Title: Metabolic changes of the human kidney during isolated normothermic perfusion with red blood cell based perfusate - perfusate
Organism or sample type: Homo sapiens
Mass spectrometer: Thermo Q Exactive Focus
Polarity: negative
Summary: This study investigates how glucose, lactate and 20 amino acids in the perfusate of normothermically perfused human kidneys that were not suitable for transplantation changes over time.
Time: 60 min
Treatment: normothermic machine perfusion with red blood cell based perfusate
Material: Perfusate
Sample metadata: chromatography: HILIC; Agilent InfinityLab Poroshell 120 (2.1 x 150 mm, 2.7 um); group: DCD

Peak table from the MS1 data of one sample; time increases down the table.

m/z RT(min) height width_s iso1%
389.291 1.34 1.8e5 11 26
161.935 1.34 4.0e4 19 -
152.986 1.35 3.6e4 3 -
528.070 1.35 3.5e4 6 -
138.987 1.35 2.9e4 65 -
378.053 1.36 4.8e4 4 -
255.055 1.36 3.5e4 4 -
181.072 1.37 2.9e4 67 -
213.124 1.38 1.2e5 8 -
142.996 1.38 3.0e4 67 -
153.103 1.38 2.3e5 9 -
280.106 1.38 6.6e4 15 -
225.561 1.38 4.2e4 7 -
230.997 1.39 8.9e4 14 -
367.158 1.39 6.9e4 10 -
91.022 1.40 1.6e5 2 -
96.986 1.40 8.8e4 74 -
259.137 1.40 4.2e4 7 -
227.059 1.42 1.5e5 7 -
211.046 1.42 1.1e5 7 -
119.061 1.42 8.3e4 73 -
507.223 1.42 4.2e4 2 -
227.066 1.42 3.6e4 3 -
445.200 1.42 3.1e4 4 -
180.957 1.42 3.0e4 68 -
251.995 1.43 3.1e4 3 -
265.181 1.43 3.0e4 13 -
91.022 1.43 2.0e5 2 -
204.981 1.43 5.9e4 15 -
445.139 1.43 5.0e4 9 -
153.992 1.43 3.2e4 25 -
329.248 1.44 2.1e5 6 30
417.322 1.44 1.1e5 13 -
144.045 1.44 9.4e4 10 -
232.059 1.44 7.7e4 4 -
450.093 1.44 6.5e4 4 -
399.220 1.44 6.2e4 4 -
215.074 1.44 3.4e4 67 -
222.114 1.44 3.1e4 4 -
111.000 1.44 2.9e4 23 -
206.929 1.44 5.9e4 14 -
206.163 1.44 5.9e4 15 -
239.159 1.44 3.0e4 2 -
301.060 1.45 1.2e5 6 -
185.996 1.45 5.0e4 14 -
140.009 1.45 4.5e4 13 -
152.986 1.45 4.2e4 1 -
283.110 1.45 3.0e4 8 -
146.025 1.45 8.9e4 72 -
317.072 1.45 3.6e4 8 -
181.036 1.46 8.3e4 6 -
342.272 1.46 7.8e4 4 -
381.373 1.46 6.5e4 8 -
188.010 1.46 6.0e4 11 -
198.954 1.46 3.8e4 65 -
188.986 1.47 2.1e5 16 -
141.011 1.47 2.1e5 10 -
373.062 1.47 1.4e5 6 -
169.834 1.47 1.3e5 64 -
297.280 1.47 8.6e4 4 -
126.905 1.47 7.1e4 23 -
381.173 1.47 6.2e4 3 -
143.008 1.47 5.7e4 11 -
258.921 1.47 4.0e4 4 -
189.003 1.47 3.6e4 8 -
91.022 1.47 2.3e5 4 -
246.075 1.47 1.7e5 2 34
212.002 1.47 1.4e5 4 -
189.140 1.47 1.1e5 97 -
119.947 1.47 1.1e5 69 -
167.837 1.47 1.0e5 66 -
397.368 1.47 9.7e4 4 -
130.957 1.47 5.0e4 68 -
179.071 1.47 4.8e4 5 -
437.364 1.47 3.9e4 7 -
423.384 1.47 3.9e4 4 -
343.266 1.48 2.0e5 4 -
226.061 1.48 1.9e5 6 -
295.264 1.48 1.7e5 5 -
233.155 1.48 1.6e5 38 -
563.505 1.48 1.5e5 3 38
411.384 1.48 1.3e5 5 -
359.083 1.48 1.0e5 4 -
125.061 1.48 1.0e5 10 -
242.056 1.48 9.8e4 7 -
314.990 1.48 9.6e4 2 -
331.264 1.48 9.4e4 6 -
203.002 1.48 9.0e4 15 -
439.379 1.48 8.2e4 3 -
330.919 1.48 7.2e4 5 -
137.072 1.48 7.1e4 73 -
180.078 1.48 5.8e4 74 -
151.006 1.48 5.7e4 5 -
433.103 1.48 5.6e4 4 -
523.331 1.48 5.2e4 2 -
161.072 1.48 5.2e4 48 -
395.389 1.48 5.0e4 8 -
156.103 1.48 4.6e4 4 -
433.066 1.48 4.5e4 4 -
598.130 1.48 4.4e4 6 -
389.076 1.48 2.3e5 6 33
537.489 1.48 2.1e5 2 47
359.047 1.48 2.0e5 6 -
421.281 1.48 2.0e5 2 -
329.269 1.48 2.0e5 4 -
318.228 1.48 2.0e5 3 -
539.505 1.48 1.8e5 2 -
375.024 1.48 1.7e5 5 -
380.032 1.48 1.6e5 3 -
286.202 1.48 1.6e5 5 -
306.252 1.48 1.4e5 5 -
363.251 1.48 1.4e5 4 -
207.102 1.48 1.4e5 6 -
447.297 1.48 1.3e5 3 -
151.040 1.48 1.3e5 12 -
169.050 1.48 1.2e5 12 -
316.074 1.48 1.2e5 8 -
325.238 1.48 1.1e5 4 -
561.489 1.48 1.1e5 3 -
565.520 1.48 1.1e5 3 -
341.250 1.48 1.1e5 3 -
449.312 1.48 1.0e5 2 -
365.267 1.48 1.0e5 5 -
355.158 1.48 9.9e4 2 -
339.254 1.48 9.8e4 3 -
521.083 1.48 9.6e4 5 -
324.052 1.48 9.4e4 60 -
207.139 1.48 9.1e4 13 -
454.052 1.48 8.5e4 5 -
431.033 1.48 8.5e4 4 -
383.190 1.48 7.4e4 3 -
445.281 1.48 7.4e4 2 -
150.009 1.48 6.7e4 7 -
317.037 1.48 5.5e4 3 -
205.087 1.48 5.4e4 6 -
285.028 1.48 5.2e4 4 -
282.995 1.48 5.1e4 5 -
191.108 1.48 5.0e4 8 -
367.358 1.48 4.4e4 5 -
511.473 1.49 2.6e5 2 32
301.006 1.49 2.5e5 3 -
387.097 1.49 2.3e5 5 -
138.020 1.49 1.6e5 21 -
535.473 1.49 1.5e5 2 -
100.933 1.49 1.1e5 7 -
242.038 1.49 1.0e5 6 -
495.300 1.49 9.6e4 2 -
226.066 1.49 9.3e4 8 -
507.031 1.49 8.9e4 3 -
397.332 1.49 7.9e4 3 -
449.043 1.49 7.7e4 4 -
194.093 1.49 7.0e4 71 -
275.202 1.49 6.8e4 1 -
463.095 1.49 5.9e4 4 -
441.395 1.49 5.8e4 3 -
113.926 1.49 5.1e4 6 -
180.879 1.49 5.1e4 15 -
301.023 1.49 2.7e5 4 -
241.144 1.49 2.6e5 3 -
337.236 1.49 2.5e5 2 -
249.186 1.49 2.0e5 2 -
377.003 1.49 1.3e5 3 -
251.202 1.49 1.3e5 2 -
226.181 1.49 1.2e5 4 -
178.880 1.49 1.2e5 15 -
433.012 1.49 1.1e5 4 -
240.132 1.49 9.5e4 3 -
211.097 1.49 9.1e4 9 -
243.036 1.49 8.6e4 10 -
542.318 1.49 8.0e4 2 -
155.071 1.49 7.5e4 5 -
317.000 1.49 7.1e4 3 -
237.150 1.49 6.9e4 5 -
287.150 1.49 4.6e4 6 -
508.743 1.50 2.4e5 2 -
248.080 1.50 2.2e5 2 -
226.007 1.50 2.2e5 4 -
420.419 1.50 2.1e5 2 -
536.626 1.50 1.8e5 2 -
197.155 1.50 1.7e5 2 -
302.985 1.50 1.6e5 2 -
169.087 1.50 1.6e5 7 -
137.024 1.50 1.6e5 6 -
509.605 1.50 1.5e5 1 -
349.352 1.50 1.4e5 2 -
312.379 1.50 1.4e5 1 -
247.171 1.50 1.3e5 2 -
538.642 1.50 1.3e5 2 -
357.013 1.50 1.3e5 4 -
358.992 1.50 1.0e5 2 -
287.222 1.50 8.1e4 2 -
434.991 1.50 7.9e4 4 -
541.456 1.50 7.3e4 2 -
534.610 1.50 7.1e4 1 -
182.046 1.50 7.0e4 3 -
221.154 1.50 2.6e5 2 -
465.359 1.50 2.5e5 2 -
213.150 1.50 2.4e5 2 -
537.416 1.50 2.4e5 2 33
311.223 1.50 2.4e5 2 -
238.343 1.50 2.4e5 2 -
223.170 1.50 2.2e5 2 -
295.227 1.50 2.1e5 2 -
495.406 1.50 2.1e5 2 -
421.070 1.50 2.0e5 2 -
201.149 1.50 2.0e5 2 -
449.364 1.50 1.9e5 2 -
183.139 1.50 1.8e5 3 -
309.172 1.50 1.8e5 6 -
313.238 1.50 1.7e5 3 -
145.050 1.50 1.6e5 2 -
425.364 1.50 1.6e5 2 -
517.390 1.50 1.5e5 2 -
463.342 1.50 1.5e5 2 -
167.108 1.50 1.5e5 2 -
493.390 1.50 1.4e5 2 -
519.406 1.50 1.4e5 2 -
575.468 1.50 1.4e5 2 -
452.992 1.50 1.4e5 2 -
591.463 1.50 1.4e5 2 -
521.421 1.50 1.4e5 2 -
372.072 1.50 1.3e5 2 -
287.082 1.50 1.3e5 12 -
215.165 1.50 1.3e5 2 -
370.169 1.50 1.3e5 2 -
439.343 1.50 1.3e5 2 -
299.370 1.50 1.3e5 2 -
447.134 1.50 1.2e5 2 -
141.128 1.50 1.1e5 2 -
222.315 1.50 1.1e5 2 -
511.400 1.50 1.1e5 1 -
211.134 1.50 1.1e5 8 -
573.452 1.50 1.1e5 2 -
143.071 1.50 1.1e5 3 -
335.367 1.50 1.1e5 2 -
195.139 1.50 1.0e5 5 -
329.152 1.50 1.0e5 2 -
491.375 1.50 1.0e5 2 -
239.165 1.50 1.0e5 2 -
437.327 1.50 9.6e4 2 -
435.348 1.50 9.0e4 3 -
205.123 1.50 8.3e4 1 -
473.364 1.50 8.0e4 1 -
391.285 1.50 7.9e4 2 -
453.176 1.50 7.9e4 2 -
509.385 1.50 7.9e4 2 -
155.108 1.50 7.5e4 3 -
217.145 1.50 7.0e4 2 -
303.038 1.50 7.0e4 2 -
185.082 1.50 6.7e4 18 -
411.348 1.50 6.7e4 1 -
323.258 1.50 6.6e4 1 -
229.145 1.50 6.6e4 2 -
173.082 1.50 6.3e4 2 -
257.212 1.50 6.0e4 2 -
249.151 1.50 6.0e4 2 -
441.359 1.50 5.6e4 2 -
243.160 1.50 4.7e4 3 -
130.059 1.51 1.9e5 15 -
226.018 1.51 1.7e5 2 -
173.118 1.51 1.1e5 4 -
183.103 1.51 1.0e5 2 -
182.028 1.51 9.5e4 2 -
567.464 1.51 8.6e4 2 -
229.181 1.51 5.9e4 2 -
221.082 1.51 5.7e4 2 -
183.015 1.51 1.2e5 15 -
308.060 1.51 8.4e4 12 -
204.981 1.51 4.4e4 9 -
99.006 1.53 1.4e5 14 -
194.082 1.53 4.8e4 8 -
98.972 1.53 4.6e4 6 -
168.050 1.53 4.0e4 10 -
150.056 1.53 1.4e5 32 -
75.009 1.53 9.6e4 8 -
96.976 1.53 7.4e4 8 -
123.012 1.53 4.0e4 14 -
111.000 1.54 3.6e4 14 -
142.996 1.54 3.4e4 14 -
227.041 1.54 8.8e4 15 -
555.154 1.54 6.3e4 11 -
214.047 1.54 3.8e4 13 -
288.075 1.55 1.2e5 14 -
332.084 1.55 9.7e4 23 -
364.056 1.55 5.6e4 11 -
183.005 1.55 3.0e4 11 -
154.947 1.56 3.4e4 13 -
169.017 1.56 2.6e5 29 -
157.872 1.56 2.4e5 18 -
146.908 1.56 1.4e5 11 -
157.050 1.56 9.1e4 17 -
148.907 1.56 6.5e4 9 -
173.009 1.56 6.1e4 14 -
83.025 1.56 5.0e4 9 -
117.019 1.56 4.9e4 12 -
136.991 1.56 3.0e4 6 -
424.077 1.56 2.9e4 4 -
253.877 1.57 1.9e5 12 -
368.082 1.57 1.5e5 13 17
101.024 1.57 1.2e5 19 -
186.077 1.57 8.6e4 23 -
123.989 1.57 6.9e4 16 -
125.900 1.57 5.5e4 3 -
180.999 1.57 4.9e4 13 -
123.027 1.57 4.9e4 9 -
169.025 1.57 4.4e4 7 -
235.954 1.57 3.9e4 11 -
147.947 1.57 3.8e4 13 -
157.006 1.57 3.7e4 10 -
127.897 1.57 3.4e4 4 -
370.061 1.57 8.5e4 14 -
159.869 1.57 5.2e4 13 -
304.078 1.57 5.0e4 14 -
179.918 1.57 3.3e4 5 -
247.990 1.58 9.5e4 13 -
428.103 1.58 7.8e4 14 -
232.979 1.58 4.4e4 12 -
145.098 1.58 3.8e4 9 -
156.991 1.59 2.3e5 23 -
113.022 1.59 1.2e5 14 -
137.036 1.59 1.2e5 17 -
147.004 1.59 4.0e4 14 -
101.981 1.59 3.4e4 11 -
201.822 1.60 5.5e4 12 -
159.076 1.60 4.1e4 5 -
160.914 1.60 4.0e4 14 -
119.000 1.60 3.5e4 19 -
254.961 1.60 3.3e4 12 -
800.035 1.60 3.2e4 4 -
122.025 1.60 3.0e4 5 -
221.905 1.61 7.1e4 13 -
219.907 1.62 1.7e5 13 -
186.974 1.62 3.2e4 11 -
115.004 1.62 2.1e5 21 -
143.021 1.62 6.7e4 16 -
85.029 1.62 6.6e4 21 -
272.822 1.62 3.8e4 10 -
140.047 1.62 2.9e4 14 -
105.019 1.63 5.8e4 32 -
199.823 1.63 3.7e4 9 -
145.112 1.63 3.5e4 11 -
122.033 1.63 3.4e4 16 -
88.040 1.63 3.2e4 20 -
159.158 1.64 1.4e5 2 -
173.118 1.64 9.3e4 10 -
142.917 1.64 6.3e4 13 -
305.161 1.64 3.4e4 8 -
124.040 1.64 3.2e4 22 -
159.050 1.64 2.0e5 3 -
360.115 1.64 8.5e4 16 -
139.113 1.64 6.8e4 4 -
168.053 1.64 6.3e4 11 -
114.020 1.64 4.8e4 16 -
234.976 1.65 1.9e5 19 -
103.040 1.65 1.6e5 19 -
242.176 1.65 1.5e5 8 -
176.817 1.65 1.3e5 10 -
320.216 1.65 9.9e4 2 -
324.878 1.65 8.7e4 14 -
274.820 1.65 6.8e4 9 -
181.009 1.65 6.4e4 12 -
244.080 1.65 6.3e4 6 -
348.104 1.65 5.6e4 8 -
327.198 1.65 5.5e4 2 -
197.031 1.65 4.6e4 8 -
163.076 1.65 4.2e4 8 -
243.124 1.65 3.7e4 8 -
224.763 1.65 3.1e4 5 -
347.244 1.65 3.1e4 2 -
263.074 1.65 9.9e4 13 -
180.813 1.65 8.7e4 11 -
235.974 1.65 6.1e4 16 -
163.008 1.65 3.7e4 27 -
187.051 1.65 3.0e4 23 -
159.156 1.66 1.8e5 3 -
268.031 1.66 5.1e4 9 -
119.070 1.66 3.6e4 23 -
222.765 1.66 3.1e4 7 -
140.919 1.67 6.4e4 12 -
143.991 1.67 3.3e4 10 -
232.868 1.67 5.2e4 19 -
116.072 1.68 5.0e4 21 -
143.035 1.68 3.9e4 20 -
127.001 1.68 2.0e5 20 -
121.039 1.68 1.1e5 28 -
223.020 1.68 5.6e4 14 -
181.072 1.68 3.3e4 27 -
130.087 1.69 9.4e4 27 -
168.999 1.69 5.5e4 8 -
800.037 1.69 3.0e4 3 -
178.815 1.69 2.1e5 10 -
201.113 1.69 1.1e5 9 -
801.031 1.69 6.0e4 4 43
372.073 1.69 4.0e4 6 -
142.095 1.70 1.4e5 8 -
213.110 1.70 7.6e4 3 -
327.198 1.70 5.7e4 3 -
118.005 1.70 4.6e4 24 -
203.110 1.70 4.4e4 9 -
289.166 1.70 4.2e4 5 -
